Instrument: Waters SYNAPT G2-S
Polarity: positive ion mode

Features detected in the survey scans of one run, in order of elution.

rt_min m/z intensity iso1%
6.92 450.196 5.4e3 -
6.92 529.288 5.4e3 -
6.92 677.841 5.0e3 -
6.92 503.265 4.5e3 -
6.92 308.158 3.4e3 -
6.92 574.275 2.9e3 -
6.94 423.713 7.6e3 -
6.94 484.600 7.0e3 79
6.94 597.321 6.3e3 -
6.94 359.265 5.8e3 -
6.94 270.145 5.6e3 -
6.94 444.246 5.6e3 -
6.94 393.727 5.5e3 -
6.94 458.227 5.3e3 -
6.94 569.285 4.7e3 -
6.94 408.226 4.4e3 -
6.94 578.296 4.4e3 -
6.94 329.185 3.9e3 -
6.94 412.218 3.5e3 -
6.95 494.600 8.8e3 87
6.95 629.316 8.7e3 -
6.95 144.081 8.2e3 -
6.95 569.814 8.0e3 101
6.95 371.452 7.8e3 -
6.95 387.223 7.7e3 -
6.95 203.103 6.6e3 -
6.95 524.248 6.5e3 -
6.95 359.254 5.7e3 -
6.95 478.265 5.5e3 -
6.95 471.263 5.4e3 -
6.95 357.214 5.4e3 -
6.95 767.392 5.3e3 -
6.95 278.102 4.9e3 -
6.95 371.696 4.7e3 -
6.95 373.208 4.6e3 -
6.95 384.199 4.5e3 -
6.95 645.327 4.5e3 -
6.95 380.881 4.4e3 -
6.95 351.206 4.4e3 -
6.95 635.310 4.2e3 -
6.95 601.315 3.9e3 -
6.95 494.249 3.2e3 -
6.95 501.760 3.0e3 -
6.95 388.214 3.0e3 -
6.95 199.180 2.7e3 -
6.95 269.160 2.7e3 -
6.97 513.324 7.1e3 -
6.97 535.296 7.0e3 -
6.97 523.754 6.7e3 -
6.97 425.725 6.6e3 -
6.97 499.277 6.4e3 -
6.97 249.158 6.3e3 -
6.97 470.271 5.3e3 -
6.97 421.216 4.9e3 -
6.97 456.747 4.9e3 -
6.97 487.262 4.8e3 -
6.97 619.307 4.5e3 -
6.97 440.237 4.5e3 -
6.97 593.298 4.5e3 -
6.97 427.730 4.2e3 -
6.97 416.727 3.9e3 -
6.97 463.229 3.8e3 -
6.97 587.312 3.8e3 -
6.97 520.243 3.7e3 -
6.99 489.257 8.0e3 -
6.99 415.219 8.0e3 -
6.99 514.253 7.9e3 -
6.99 466.247 7.1e3 -
6.99 899.518 6.6e3 -
6.99 472.240 6.0e3 -
6.99 537.278 5.9e3 -
6.99 573.276 5.4e3 -
6.99 465.925 5.0e3 -
6.99 529.269 5.0e3 -
6.99 557.294 4.8e3 -
6.99 338.204 4.3e3 -
6.99 546.625 4.2e3 -
6.99 498.245 3.8e3 -
6.99 326.207 3.7e3 -
7.00 500.606 8.5e3 78
7.00 540.265 7.9e3 -
7.00 492.275 6.8e3 -
7.00 566.290 6.4e3 -
7.00 490.249 5.9e3 -
7.00 394.218 5.5e3 -
7.00 491.248 4.6e3 -
7.00 643.320 4.4e3 -
7.00 390.218 4.3e3 -
7.00 766.386 4.2e3 -
7.00 169.134 4.2e3 -
7.00 401.208 4.0e3 -
7.00 444.736 3.9e3 -
7.00 661.320 3.6e3 -
7.00 395.217 3.6e3 -
7.02 550.296 7.9e3 -
7.02 803.408 7.7e3 105
7.02 694.340 7.5e3 -
7.02 296.168 7.4e3 -
7.02 552.534 7.3e3 -
7.02 547.278 6.4e3 -
7.02 698.347 5.0e3 -
7.02 426.224 4.6e3 -
7.02 658.276 4.5e3 -
7.02 591.293 4.3e3 -
7.02 328.185 4.2e3 -
7.02 435.736 3.3e3 -
7.02 688.344 3.0e3 -
7.04 782.414 8.4e3 -
7.04 450.207 7.7e3 -
7.04 378.202 6.5e3 -
7.04 893.544 6.4e3 -
7.04 589.298 6.2e3 -
7.04 366.164 5.9e3 -
7.04 607.314 5.7e3 -
7.04 333.220 5.5e3 -
7.04 656.367 5.2e3 -
7.04 386.222 4.7e3 -
7.04 633.314 4.1e3 -
7.04 416.219 4.0e3 -
7.04 652.321 3.9e3 -
7.04 615.203 3.7e3 -
7.04 651.313 2.8e3 -
7.04 189.123 2.3e3 -
7.04 573.325 2.3e3 -
7.06 319.182 7.9e3 -
7.06 455.227 6.8e3 -
7.06 465.235 6.5e3 -
7.06 749.346 6.2e3 57
7.06 583.282 5.8e3 -
7.06 302.150 5.4e3 -
7.06 771.327 5.0e3 -
7.06 458.261 4.4e3 -
7.06 436.743 4.1e3 -
7.06 524.260 3.9e3 -
7.06 673.343 3.3e3 -
7.07 345.213 9.1e3 -
7.07 340.185 8.6e3 -
7.07 340.685 8.3e3 -
7.07 215.139 8.0e3 -
7.07 551.282 7.7e3 -
7.07 518.268 7.6e3 -
7.07 341.185 6.6e3 -
7.07 494.287 6.2e3 -
7.07 419.233 6.1e3 -
7.07 444.739 5.8e3 -
7.07 507.757 5.4e3 -
7.07 608.307 4.5e3 -
7.07 446.245 4.3e3 -
7.07 572.291 4.3e3 -
7.07 866.388 4.0e3 -
7.07 401.286 3.3e3 -
7.07 509.265 3.2e3 -
7.09 477.246 8.4e3 -
7.09 418.730 6.8e3 -
7.09 414.236 6.6e3 -
7.09 506.248 6.4e3 -
7.09 484.253 5.6e3 -
7.09 483.247 5.5e3 -
7.09 355.199 4.9e3 -
7.09 529.296 4.1e3 -
7.09 334.176 3.9e3 -
7.09 391.710 3.8e3 -
7.09 702.338 2.1e3 -
7.12 544.275 9.1e3 -
7.12 500.259 7.6e3 -
7.12 423.205 6.6e3 -
7.12 452.747 5.7e3 -
7.12 463.249 5.6e3 -
7.12 480.755 5.6e3 -
7.12 564.267 4.6e3 101
7.12 512.261 4.2e3 -
7.12 880.448 3.9e3 -
7.12 604.288 3.9e3 -
7.12 616.309 3.6e3 -
7.12 686.345 3.5e3 -
7.12 564.304 3.4e3 -
7.14 557.308 8.3e3 -
7.14 576.290 8.3e3 -
7.14 536.271 7.7e3 -
7.14 430.998 7.6e3 -
7.14 565.802 7.3e3 -
7.14 245.106 5.1e3 -
7.14 343.234 5.0e3 -
7.14 574.663 5.0e3 -
7.14 401.214 4.6e3 -
7.14 663.324 4.5e3 -
7.14 219.134 3.8e3 -
7.14 326.171 3.6e3 -
7.14 624.306 3.3e3 -
7.14 173.129 2.5e3 -
7.15 443.154 9.0e3 -
7.15 893.461 8.1e3 -
7.15 964.897 7.3e3 103
7.15 372.177 6.6e3 -
7.15 656.349 5.8e3 -
7.15 404.221 5.6e3 -
7.15 342.203 5.2e3 -
7.15 347.200 5.2e3 -
7.15 617.335 5.1e3 -
7.15 676.321 4.9e3 -
7.15 464.252 4.4e3 -
7.15 623.305 4.3e3 -
7.15 556.277 4.3e3 -
7.15 574.260 4.3e3 -
7.15 678.340 4.1e3 -
7.15 448.249 4.1e3 -
7.15 666.340 4.0e3 -
7.15 602.320 3.1e3 -
7.17 737.378 8.8e3 -
7.17 310.174 8.5e3 -
7.17 471.257 7.3e3 -
7.17 421.172 5.9e3 -
7.17 148.060 5.6e3 -
7.17 455.116 5.5e3 -
7.17 428.218 5.3e3 -
7.17 225.124 5.2e3 -
7.17 652.338 4.7e3 -
7.17 613.297 4.6e3 -
7.17 556.269 4.6e3 -
7.17 392.697 4.5e3 -
7.17 496.278 4.5e3 -
7.17 357.177 4.3e3 -
7.17 610.294 4.2e3 -
7.17 487.251 4.0e3 -
7.17 470.230 3.8e3 -
7.17 704.356 3.8e3 -
7.17 318.202 3.6e3 -
7.17 199.180 3.4e3 -
7.17 286.140 3.3e3 -
7.19 397.208 9.0e3 -
7.19 643.271 8.7e3 -
7.19 573.305 7.9e3 -
7.19 468.230 7.0e3 -
7.19 405.722 6.7e3 -
7.19 612.620 6.6e3 101
7.19 424.221 6.6e3 -
7.19 756.389 6.4e3 -
7.19 382.196 6.3e3 -
7.19 667.330 6.2e3 -
7.19 612.300 5.4e3 -
7.19 478.257 5.4e3 -
7.19 375.220 4.9e3 -
7.19 629.317 4.0e3 -
7.20 455.246 8.2e3 -
7.20 454.745 7.7e3 -
7.20 727.342 7.0e3 -
7.20 625.323 6.8e3 -
7.20 571.299 5.9e3 -
7.20 480.247 5.8e3 -
7.20 514.598 5.7e3 -
7.20 594.277 5.5e3 -
7.20 675.329 5.3e3 -
7.20 443.241 5.0e3 -
7.20 537.271 4.8e3 -
7.20 491.748 4.6e3 -
7.20 491.499 4.3e3 -
7.20 646.337 4.1e3 -
7.20 511.251 3.8e3 -
7.20 707.372 3.6e3 -
7.20 539.241 2.9e3 -
7.20 706.338 2.8e3 -
7.22 568.293 8.4e3 -
7.22 538.282 7.9e3 -
7.22 795.351 6.8e3 -
7.22 605.313 6.5e3 -
7.22 738.344 6.1e3 -
7.22 320.161 5.9e3 -
7.22 516.298 5.1e3 -
7.22 133.061 5.0e3 -
7.22 462.245 4.9e3 -
7.22 431.737 4.5e3 -
7.22 247.129 4.4e3 -
7.22 418.230 4.3e3 -
7.22 517.271 3.9e3 -
7.22 651.317 3.6e3 -
7.22 458.305 3.1e3 -
7.22 694.334 2.8e3 -
7.24 680.287 8.1e3 -
7.24 585.333 7.9e3 -
7.24 411.222 7.8e3 -
7.24 513.266 7.3e3 -
7.24 581.293 6.9e3 -
7.24 509.261 6.2e3 -
7.24 846.406 6.1e3 -
7.24 412.158 5.9e3 -
7.24 591.297 5.8e3 -
7.24 205.097 5.5e3 -
7.24 326.157 4.9e3 -
7.24 595.294 4.8e3 -
7.24 471.185 4.5e3 -
7.24 465.243 4.5e3 -
7.24 364.187 4.4e3 -
7.24 402.234 4.4e3 -
7.24 544.294 4.3e3 -
7.24 558.798 4.2e3 -
7.24 654.996 3.9e3 144
7.24 720.345 3.4e3 -
7.24 669.361 2.8e3 -
7.26 350.205 9.0e3 -
7.26 515.783 7.6e3 -
7.26 538.270 7.2e3 -
7.26 534.274 7.0e3 -
7.26 545.774 6.9e3 -
7.26 648.310 6.1e3 -
7.26 813.446 5.9e3 -
7.26 578.288 5.7e3 -
7.26 559.300 5.3e3 -
7.26 438.228 5.3e3 -
7.26 748.317 4.5e3 -
7.26 528.283 4.5e3 -
7.26 523.278 4.1e3 -
7.26 695.334 4.0e3 -
7.26 726.335 3.9e3 -
7.26 515.276 3.9e3 -
7.26 390.169 3.6e3 -
7.26 423.251 3.1e3 -
7.26 668.326 2.5e3 -
7.27 626.314 8.9e3 -
7.27 887.427 6.5e3 -
7.27 403.233 5.9e3 -
7.27 283.126 5.6e3 -
7.27 395.226 4.5e3 -
7.27 503.764 3.5e3 -
7.29 575.308 9.1e3 -
7.29 496.240 8.0e3 -
7.29 862.450 7.5e3 -
7.29 617.326 7.4e3 -
7.29 574.302 7.3e3 -
7.29 240.098 7.2e3 -
7.29 540.266 7.1e3 -
7.29 477.242 6.9e3 -
7.29 696.341 6.0e3 -
7.29 638.316 5.3e3 -
7.29 314.208 5.1e3 -
7.29 354.166 4.8e3 -
7.29 459.244 4.5e3 -
7.29 625.302 4.0e3 -
7.29 557.484 3.5e3 -
7.31 632.328 9.3e3 -
7.31 478.229 7.5e3 -
7.31 352.220 6.6e3 -
7.31 761.373 6.4e3 62
7.31 521.266 6.4e3 -
7.31 485.165 6.1e3 -
7.31 409.208 4.7e3 -
7.31 728.361 4.7e3 -
7.31 330.166 4.3e3 -
7.31 722.347 4.2e3 -
7.31 213.160 4.0e3 -
7.31 640.310 3.2e3 -
7.31 136.076 2.7e3 -
7.31 428.250 2.6e3 -
7.31 630.314 2.6e3 -
7.32 147.076 8.6e3 -
7.32 657.988 8.4e3 148
7.32 552.788 8.3e3 -
7.32 793.908 7.2e3 105
7.32 1022.491 7.0e3 59
7.32 506.264 6.9e3 -
7.32 287.171 6.3e3 -
7.32 607.319 5.8e3 -
7.32 986.477 5.5e3 -
7.32 584.338 5.4e3 -
7.32 520.279 5.3e3 -
7.32 531.278 5.3e3 -
7.32 529.945 5.2e3 -
7.32 509.232 4.7e3 -
7.32 523.252 4.6e3 -
7.34 889.388 8.5e3 -
7.34 586.696 7.8e3 -
7.34 547.290 7.3e3 -
7.34 736.363 7.0e3 -
7.34 586.897 6.9e3 -
7.34 427.716 6.7e3 -
7.34 565.296 6.6e3 -
7.34 580.261 6.0e3 -
7.34 483.239 5.5e3 -
7.34 533.275 5.3e3 -
7.34 602.313 4.9e3 -
7.34 549.269 4.9e3 -
7.34 516.250 4.4e3 -
7.34 587.097 4.1e3 -
7.34 689.336 3.7e3 -
7.34 525.266 3.7e3 -
7.34 672.346 3.5e3 -
7.34 616.310 3.4e3 -
7.34 608.295 3.4e3 -
7.36 579.301 8.5e3 -
7.36 434.248 7.4e3 -
7.36 560.292 7.2e3 -
7.36 1051.461 6.5e3 -
7.36 520.242 6.0e3 -
7.36 905.447 5.8e3 -
7.36 733.367 5.7e3 -
7.36 647.316 5.6e3 -
7.36 558.286 5.4e3 -
7.36 410.192 5.2e3 -
7.36 797.353 5.1e3 -
7.36 689.349 5.0e3 -
7.36 404.220 3.3e3 -
